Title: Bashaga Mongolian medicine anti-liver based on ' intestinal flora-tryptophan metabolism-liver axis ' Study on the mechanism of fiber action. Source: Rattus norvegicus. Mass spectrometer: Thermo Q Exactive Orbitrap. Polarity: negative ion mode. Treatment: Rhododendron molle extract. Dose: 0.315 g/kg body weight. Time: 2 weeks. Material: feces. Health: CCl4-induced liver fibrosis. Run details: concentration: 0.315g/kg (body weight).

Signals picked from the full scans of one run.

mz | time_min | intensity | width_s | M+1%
129.012 | 11.55 | 6.7e4 | 21 | -
160.934 | 11.55 | 5.6e4 | 21 | -
134.851 | 11.55 | 5.1e4 | 21 | -
405.231 | 11.55 | 4.9e4 | 6 | -
435.348 | 11.59 | 6.2e5 | 8 | 30
494.258 | 11.59 | 5.5e5 | 6 | 35
527.283 | 11.59 | 5.0e5 | 6 | -
150.888 | 11.59 | 3.9e5 | 8 | -
197.807 | 11.59 | 3.0e5 | 8 | -
235.819 | 11.59 | 2.7e5 | 13 | -
195.810 | 11.59 | 2.6e5 | 8 | -
236.816 | 11.59 | 2.5e5 | 41 | -
153.867 | 11.59 | 2.5e5 | 21 | -
138.889 | 11.59 | 2.4e5 | 13 | -
132.867 | 11.59 | 2.2e5 | 13 | -
461.360 | 11.59 | 2.0e5 | 8 | -
199.804 | 11.59 | 1.7e5 | 15 | -
155.864 | 11.59 | 1.7e5 | 21 | -
194.905 | 11.59 | 1.7e5 | 8 | -
232.825 | 11.59 | 1.4e5 | 24 | -
152.885 | 11.59 | 1.2e5 | 17 | -
199.850 | 11.59 | 1.2e5 | 32 | -
177.907 | 11.59 | 1.1e5 | 19 | -
115.925 | 11.59 | 9.4e4 | 84 | -
218.824 | 11.59 | 8.9e4 | 26 | -
491.313 | 11.59 | 8.7e4 | 8 | -
120.895 | 11.59 | 7.8e4 | 8 | -
521.329 | 11.59 | 7.7e4 | 11 | -
145.918 | 11.59 | 7.3e4 | 15 | -
596.286 | 11.59 | 7.3e4 | 11 | -
550.282 | 11.59 | 6.9e4 | 11 | -
227.906 | 11.59 | 6.5e4 | 34 | -
676.438 | 11.59 | 6.2e4 | 6 | -
481.332 | 11.59 | 5.8e4 | 15 | -
471.263 | 11.59 | 5.7e4 | 13 | -
200.954 | 11.59 | 5.4e4 | 21 | -
394.332 | 11.62 | 4.6e5 | 15 | 30
142.928 | 11.62 | 3.5e5 | 71 | -
457.328 | 11.62 | 2.7e5 | 17 | 28
102.931 | 11.62 | 2.0e5 | 84 | -
134.888 | 11.62 | 1.5e5 | 13 | -
202.928 | 11.62 | 1.1e5 | 39 | -
204.931 | 11.62 | 1.0e5 | 9 | -
479.309 | 11.62 | 9.7e4 | 6 | -
747.377 | 11.62 | 9.1e4 | 11 | -
285.967 | 11.62 | 8.2e4 | 15 | -
590.450 | 11.62 | 7.9e4 | 11 | -
115.924 | 11.66 | 2.5e5 | 82 | -
115.915 | 11.66 | 2.4e5 | 30 | -
133.922 | 11.66 | 1.9e5 | 47 | -
115.886 | 11.66 | 1.2e5 | 39 | -
130.928 | 11.66 | 1.0e5 | 30 | -
452.896 | 11.66 | 7.6e4 | 15 | -
128.927 | 11.66 | 5.4e4 | 15 | -
115.933 | 11.66 | 3.3e4 | 24 | -
220.872 | 11.66 | 3.3e4 | 32 | -
314.879 | 11.69 | 1.5e5 | 11 | -
465.358 | 11.73 | 4.3e5 | 11 | 34
519.278 | 11.73 | 1.9e5 | 9 | 53
253.793 | 11.73 | 1.4e5 | 13 | -
626.793 | 11.73 | 7.4e4 | 24 | -
508.318 | 11.73 | 6.6e4 | 22 | -
134.920 | 11.73 | 4.5e4 | 39 | -
482.349 | 11.77 | 5.5e5 | 11 | 26
105.959 | 11.77 | 5.3e5 | 21 | -
445.368 | 11.77 | 2.1e5 | 11 | -
545.294 | 11.77 | 1.8e5 | 15 | 42
455.330 | 11.77 | 1.5e5 | 11 | -
270.778 | 11.77 | 6.6e4 | 15 | -
146.035 | 11.77 | 6.2e4 | 54 | -
137.009 | 11.80 | 2.5e5 | 47 | -
417.337 | 11.80 | 1.5e5 | 9 | -
218.876 | 11.80 | 1.4e5 | 15 | -
455.353 | 11.80 | 1.2e5 | 6 | -
537.325 | 11.80 | 9.9e4 | 15 | -
643.525 | 11.80 | 9.9e4 | 17 | -
656.473 | 11.80 | 9.0e4 | 13 | -
158.938 | 11.80 | 6.8e4 | 32 | -
136.862 | 11.80 | 4.0e4 | 30 | -
101.979 | 11.80 | 3.3e4 | 9 | -
631.526 | 11.84 | 5.0e5 | 11 | 35
264.944 | 11.84 | 4.9e5 | 17 | -
121.028 | 11.84 | 4.2e5 | 39 | -
587.499 | 11.84 | 3.7e5 | 9 | 28
194.905 | 11.84 | 3.6e5 | 9 | -
720.516 | 11.84 | 3.3e5 | 9 | -
589.447 | 11.84 | 3.3e5 | 11 | -
479.283 | 11.84 | 3.1e5 | 64 | 28
160.024 | 11.84 | 3.1e5 | 32 | -
762.535 | 11.84 | 2.9e5 | 9 | 44
216.880 | 11.84 | 2.8e5 | 15 | -
115.915 | 11.84 | 2.6e5 | 28 | -
507.314 | 11.84 | 2.6e5 | 19 | -
573.452 | 11.84 | 2.5e5 | 15 | 56
147.962 | 11.84 | 2.4e5 | 9 | -
654.457 | 11.84 | 2.2e5 | 13 | 35
539.304 | 11.84 | 2.1e5 | 9 | -
259.950 | 11.84 | 2.1e5 | 11 | -
134.864 | 11.84 | 2.0e5 | 11 | -
439.379 | 11.84 | 1.9e5 | 17 | -
592.465 | 11.84 | 1.8e5 | 17 | -
589.479 | 11.84 | 1.7e5 | 11 | -
523.309 | 11.84 | 1.6e5 | 15 | -
167.931 | 11.84 | 1.5e5 | 11 | -
601.516 | 11.84 | 1.4e5 | 9 | -
180.999 | 11.84 | 1.3e5 | 17 | -
652.442 | 11.84 | 1.3e5 | 13 | -
540.307 | 11.84 | 1.3e5 | 9 | -
339.199 | 11.84 | 1.3e5 | 22 | -
216.944 | 11.84 | 1.1e5 | 11 | -
479.310 | 11.84 | 1.1e5 | 11 | -
691.386 | 11.84 | 1.0e5 | 9 | -
115.953 | 11.84 | 1.0e5 | 56 | -
636.447 | 11.84 | 8.5e4 | 13 | -
178.839 | 11.84 | 7.6e4 | 13 | -
689.370 | 11.84 | 7.1e4 | 6 | -
553.319 | 11.84 | 7.1e4 | 9 | -
764.899 | 11.84 | 7.1e4 | 17 | -
571.435 | 11.84 | 7.0e4 | 13 | -
268.779 | 11.84 | 6.7e4 | 26 | -
265.944 | 11.84 | 3.4e4 | 11 | -
178.843 | 11.87 | 1.3e5 | 34 | -
180.841 | 11.87 | 1.2e5 | 30 | -
382.332 | 11.87 | 9.7e4 | 6 | -
146.959 | 11.87 | 9.0e4 | 11 | -
223.872 | 11.87 | 7.1e4 | 15 | -
459.857 | 11.87 | 6.0e4 | 24 | -
105.959 | 11.91 | 6.3e5 | 9 | -
521.257 | 11.91 | 3.3e5 | 11 | 29
356.047 | 11.91 | 1.6e5 | 17 | -
228.904 | 11.91 | 6.2e4 | 9 | -
248.921 | 11.94 | 2.9e5 | 30 | -
115.915 | 11.94 | 2.5e5 | 26 | -
525.325 | 11.94 | 2.2e5 | 13 | -
328.052 | 11.94 | 1.7e5 | 15 | -
177.907 | 11.94 | 9.9e4 | 15 | -
221.874 | 11.94 | 8.7e4 | 24 | -
400.147 | 11.94 | 7.2e4 | 13 | -
374.200 | 11.94 | 6.4e4 | 15 | -
163.917 | 11.94 | 6.1e4 | 28 | -
346.930 | 11.94 | 6.1e4 | 17 | -
457.368 | 11.98 | 1.2e5 | 17 | -
779.562 | 11.98 | 1.1e5 | 11 | -
219.946 | 11.98 | 4.0e4 | 13 | -
201.858 | 12.02 | 2.7e5 | 28 | 7
407.189 | 12.02 | 8.0e4 | 15 | -
593.479 | 12.05 | 1.6e5 | 11 | 59
676.439 | 12.05 | 4.5e4 | 21 | -
613.443 | 12.05 | 3.4e4 | 17 | -
309.174 | 12.09 | 2.9e5 | 15 | -
517.056 | 12.09 | 2.0e5 | 11 | -
369.173 | 12.09 | 1.8e5 | 6 | -
515.059 | 12.09 | 1.5e5 | 11 | -
475.343 | 12.09 | 1.0e5 | 9 | -
163.025 | 12.09 | 4.1e4 | 30 | -
310.841 | 12.09 | 3.3e4 | 11 | -
511.309 | 12.12 | 4.8e5 | 13 | 31
596.287 | 12.12 | 1.2e5 | 13 | -
519.053 | 12.12 | 9.0e4 | 9 | -
824.743 | 12.12 | 3.6e4 | 13 | -
202.857 | 12.16 | 7.3e4 | 26 | -
633.505 | 12.16 | 5.8e4 | 17 | -
594.967 | 12.16 | 4.6e4 | 15 | -
499.310 | 12.19 | 1.1e5 | 43 | -
482.309 | 12.19 | 8.1e4 | 9 | -
519.240 | 12.19 | 5.0e4 | 15 | -
643.525 | 12.19 | 4.0e4 | 15 | -
360.714 | 12.19 | 3.9e4 | 37 | -
143.035 | 12.19 | 3.3e4 | 30 | -
497.257 | 12.23 | 4.1e5 | 15 | 37
141.923 | 12.23 | 3.7e5 | 77 | -
383.189 | 12.23 | 7.6e4 | 15 | -
589.479 | 12.23 | 6.6e4 | 13 | -
904.853 | 12.27 | 1.6e5 | 13 | 35
908.847 | 12.27 | 1.1e5 | 13 | -
902.855 | 12.27 | 8.3e4 | 11 | -
575.463 | 12.30 | 2.8e5 | 15 | 35
423.348 | 12.30 | 2.1e5 | 9 | -
121.998 | 12.30 | 1.2e5 | 24 | -
614.952 | 12.30 | 8.1e4 | 22 | -
558.473 | 12.30 | 6.5e4 | 11 | -
200.885 | 12.30 | 3.6e4 | 11 | -
560.859 | 12.34 | 5.5e4 | 9 | -
498.297 | 12.34 | 4.6e4 | 17 | -
777.546 | 12.34 | 4.2e4 | 11 | -
243.911 | 12.37 | 8.1e4 | 24 | -
132.867 | 12.37 | 6.0e4 | 15 | -
410.161 | 12.37 | 5.8e4 | 9 | -
500.313 | 12.37 | 4.5e4 | 15 | -
507.441 | 12.37 | 4.1e4 | 11 | -
243.797 | 12.37 | 3.4e4 | 15 | -
532.925 | 12.41 | 4.7e5 | 19 | 13
366.940 | 12.41 | 2.8e5 | 17 | -
341.269 | 12.41 | 1.2e5 | 13 | -
368.937 | 12.41 | 9.4e4 | 19 | -
455.374 | 12.41 | 8.7e4 | 11 | -
732.562 | 12.41 | 5.6e4 | 24 | -
890.855 | 12.41 | 5.6e4 | 11 | -
123.901 | 12.41 | 5.4e4 | 9 | -
163.907 | 12.41 | 5.2e4 | 13 | -
715.572 | 12.41 | 4.6e4 | 24 | -
101.979 | 12.41 | 4.3e4 | 9 | -
491.283 | 12.41 | 3.9e4 | 15 | -
190.937 | 12.41 | 3.7e4 | 11 | -
433.205 | 12.41 | 3.4e4 | 6 | -
558.924 | 12.45 | 1.6e5 | 24 | -
560.921 | 12.45 | 6.5e4 | 15 | -
200.954 | 12.45 | 6.3e4 | 17 | -
124.954 | 12.45 | 5.2e4 | 17 | -
362.714 | 12.45 | 5.1e4 | 19 | -
106.962 | 12.45 | 3.6e4 | 15 | -
475.881 | 12.48 | 8.3e4 | 47 | -
654.788 | 12.48 | 5.9e4 | 37 | -
224.803 | 12.48 | 3.8e4 | 17 | -
141.923 | 12.52 | 5.9e5 | 17 | -
718.500 | 12.52 | 9.7e4 | 13 | -
149.985 | 12.52 | 4.1e4 | 19 | -
212.021 | 12.52 | 3.9e4 | 30 | -
136.969 | 12.52 | 3.6e4 | 30 | -
196.026 | 12.55 | 2.3e5 | 39 | 8
525.325 | 12.55 | 1.4e5 | 19 | 41
171.030 | 12.55 | 1.1e5 | 43 | -
505.263 | 12.55 | 9.1e4 | 13 | -
169.999 | 12.55 | 6.5e4 | 22 | -
117.019 | 12.55 | 5.3e4 | 13 | -
236.979 | 12.55 | 4.5e4 | 24 | -
136.014 | 12.55 | 3.6e4 | 17 | -
162.013 | 12.55 | 3.3e4 | 17 | -
226.801 | 12.55 | 3.3e4 | 37 | -
218.905 | 12.59 | 1.7e5 | 28 | -
121.998 | 12.59 | 1.5e5 | 28 | -
132.019 | 12.59 | 1.1e5 | 34 | -
118.925 | 12.59 | 9.8e4 | 9 | -
107.024 | 12.59 | 9.0e4 | 30 | -
146.035 | 12.59 | 7.7e4 | 37 | -
382.221 | 12.59 | 6.7e4 | 13 | -
228.904 | 12.59 | 6.6e4 | 37 | -
118.003 | 12.59 | 6.4e4 | 41 | -
572.488 | 12.59 | 6.2e4 | 13 | -
211.025 | 12.59 | 6.1e4 | 37 | -
687.392 | 12.59 | 5.2e4 | 11 | -
109.003 | 12.59 | 5.1e4 | 19 | -
589.479 | 12.63 | 3.1e5 | 13 | 35
395.189 | 12.63 | 2.6e5 | 9 | 23
121.003 | 12.63 | 9.2e4 | 39 | -
150.990 | 12.63 | 8.0e4 | 28 | -
175.025 | 12.63 | 6.7e4 | 26 | -
211.882 | 12.63 | 6.7e4 | 26 | -
479.154 | 12.63 | 6.5e4 | 9 | -
178.025 | 12.63 | 5.4e4 | 17 | -
176.046 | 12.63 | 4.2e4 | 15 | -
679.350 | 12.63 | 4.1e4 | 24 | -
449.363 | 12.66 | 2.3e5 | 11 | -
199.025 | 12.66 | 1.1e5 | 28 | -
605.258 | 12.66 | 6.5e4 | 9 | -
149.987 | 12.66 | 4.5e4 | 19 | -
243.882 | 12.66 | 4.2e4 | 41 | -
149.976 | 12.66 | 4.2e4 | 19 | -
170.018 | 12.66 | 4.1e4 | 24 | -
114.008 | 12.66 | 4.1e4 | 11 | -
171.019 | 12.66 | 4.0e4 | 13 | -
186.030 | 12.66 | 3.4e4 | 21 | -
523.273 | 12.70 | 3.9e5 | 11 | 38
353.200 | 12.70 | 1.6e5 | 15 | -
508.325 | 12.70 | 1.5e5 | 11 | -
141.019 | 12.70 | 1.1e5 | 22 | -
511.273 | 12.70 | 1.1e5 | 24 | -
678.279 | 12.70 | 9.6e4 | 9 | -
140.024 | 12.70 | 8.3e4 | 32 | -
601.516 | 12.70 | 7.3e4 | 11 | -
549.288 | 12.70 | 7.0e4 | 13 | -
197.010 | 12.70 | 6.7e4 | 30 | -
194.010 | 12.70 | 6.2e4 | 24 | -
471.278 | 12.70 | 6.0e4 | 15 | -
245.881 | 12.70 | 5.9e4 | 30 | -
498.260 | 12.70 | 4.4e4 | 11 | -
172.014 | 12.70 | 3.7e4 | 17 | -
249.891 | 12.73 | 2.8e5 | 45 | -
245.903 | 12.73 | 2.6e5 | 49 | -
197.905 | 12.73 | 2.3e5 | 54 | -
226.909 | 12.73 | 1.6e5 | 37 | -
582.985 | 12.73 | 1.5e5 | 6 | -
580.988 | 12.73 | 1.4e5 | 9 | -
243.889 | 12.73 | 1.4e5 | 43 | -
247.899 | 12.73 | 1.3e5 | 43 | -
184.914 | 12.73 | 9.4e4 | 17 | -
118.925 | 12.73 | 8.6e4 | 17 | -
164.009 | 12.73 | 7.0e4 | 13 | -
346.930 | 12.73 | 7.0e4 | 19 | -
517.226 | 12.73 | 6.5e4 | 11 | -
232.880 | 12.73 | 5.8e4 | 39 | -
243.916 | 12.73 | 4.9e4 | 11 | -
137.023 | 12.77 | 1.4e5 | 30 | -
199.901 | 12.77 | 9.2e4 | 19 | -
578.991 | 12.77 | 7.5e4 | 9 | -
509.053 | 12.77 | 4.9e4 | 11 | -
181.071 | 12.80 | 5.6e4 | 11 | -
106.040 | 12.80 | 5.3e4 | 19 | -
162.939 | 12.80 | 3.6e4 | 13 | -
578.972 | 12.84 | 3.1e5 | 9 | -
580.969 | 12.84 | 2.0e5 | 11 | -
327.290 | 12.84 | 1.6e5 | 9 | -
576.975 | 12.84 | 1.5e5 | 6 | -
582.966 | 12.84 | 1.0e5 | 6 | -
343.921 | 12.88 | 4.7e4 | 15 | -
